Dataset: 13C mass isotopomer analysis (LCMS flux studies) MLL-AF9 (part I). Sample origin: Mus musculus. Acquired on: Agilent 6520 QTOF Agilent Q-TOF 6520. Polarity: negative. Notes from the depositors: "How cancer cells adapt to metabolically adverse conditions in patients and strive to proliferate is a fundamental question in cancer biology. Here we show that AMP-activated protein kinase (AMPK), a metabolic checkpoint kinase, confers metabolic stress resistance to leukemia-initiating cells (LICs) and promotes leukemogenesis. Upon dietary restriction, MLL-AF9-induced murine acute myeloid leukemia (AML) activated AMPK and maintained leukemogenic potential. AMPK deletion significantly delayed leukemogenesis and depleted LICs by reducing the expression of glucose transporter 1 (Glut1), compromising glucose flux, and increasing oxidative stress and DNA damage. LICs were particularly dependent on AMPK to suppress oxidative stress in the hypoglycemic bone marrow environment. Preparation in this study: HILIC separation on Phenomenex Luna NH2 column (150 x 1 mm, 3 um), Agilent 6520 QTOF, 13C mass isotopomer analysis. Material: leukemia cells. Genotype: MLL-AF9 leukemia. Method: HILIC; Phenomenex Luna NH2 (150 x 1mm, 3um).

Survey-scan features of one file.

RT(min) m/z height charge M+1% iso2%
1.99 858.623 1.4e3 - - -
1.99 792.576 1.4e3 - - -
1.99 872.682 1.4e3 - - -
1.99 725.498 1.2e3 - - -
2.00 533.395 5.7e3 1 36 -
2.00 795.166 4.8e3 1 61 41
2.00 765.397 3.4e3 1 56 56
2.00 477.365 3.3e3 1 31 -
2.00 845.634 2.9e3 - - -
2.00 821.619 2.8e3 - - -
2.00 793.304 2.6e3 - - -
2.00 311.292 2.4e3 - - -
2.00 475.365 2.4e3 - - -
2.00 782.626 2.0e3 1 48 -
2.00 665.298 1.8e3 - - -
2.00 406.302 1.5e3 - - -
2.00 579.361 1.5e3 - - -
2.00 333.227 1.5e3 - - -
2.00 699.324 1.4e3 - - -
2.02 842.629 6.1e3 1 57 -
2.02 411.259 4.3e3 - - -
2.02 794.169 4.0e3 - - -
2.02 648.626 2.6e3 1 33 -
2.02 534.394 2.4e3 - - -
2.02 807.593 2.0e3 - - -
2.02 782.607 1.7e3 - - -
2.02 794.556 1.7e3 - - -
2.02 810.671 1.7e3 1 65 -
2.02 467.171 1.6e3 - - -
2.02 462.357 1.6e3 - - -
2.02 790.597 1.4e3 1 73 -
2.02 659.194 1.4e3 - - -
2.02 773.608 1.3e3 - - -
2.04 602.524 5.2e3 - - -
2.04 675.523 4.1e3 - - -
2.04 289.085 3.3e3 - - -
2.04 604.495 3.0e3 - - -
2.04 757.608 2.9e3 1 51 -
2.04 808.594 2.2e3 1 60 -
2.04 834.617 1.9e3 - - -
